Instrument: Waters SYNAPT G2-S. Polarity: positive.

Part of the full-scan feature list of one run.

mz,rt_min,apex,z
233.152,7.54,4.1e2,-
483.294,7.54,3.0e2,-
331.188,7.54,2.9e2,-
383.330,7.60,3.2e3,-
433.180,7.60,1.7e3,-
323.183,7.60,1.1e3,-
223.169,7.60,4.4e2,-
423.232,7.60,2.8e2,-
491.260,7.68,1.3e3,-
305.175,7.68,5.7e2,-
143.959,7.68,4.9e2,-
220.107,7.68,2.9e2,-
305.209,7.68,2.7e2,-
421.219,7.74,3.4e3,1
350.253,7.74,2.3e3,1
100.957,7.74,1.9e3,-
228.269,7.74,1.7e3,-
329.228,7.74,1.5e3,-
443.202,7.74,1.5e3,-
166.086,7.74,1.0e3,-
140.068,7.74,8.9e2,-
282.219,7.74,5.5e2,-
509.307,7.74,2.2e2,-
213.110,7.82,3.5e2,-
349.202,7.82,3.2e2,-
239.163,7.87,3.1e3,-
311.220,7.87,3.4e2,-
143.981,7.87,3.2e2,-
361.147,7.87,2.9e2,-
137.965,7.87,2.1e2,-
268.264,7.93,2.3e3,-
304.300,7.93,2.1e3,-
174.129,7.93,5.3e2,-
207.110,7.93,4.8e2,-
260.094,8.01,2.8e3,-
307.188,8.01,2.5e3,-
119.086,8.01,2.1e3,-
337.236,8.01,1.3e3,-
141.984,8.01,1.2e3,-
237.146,8.01,1.1e3,-
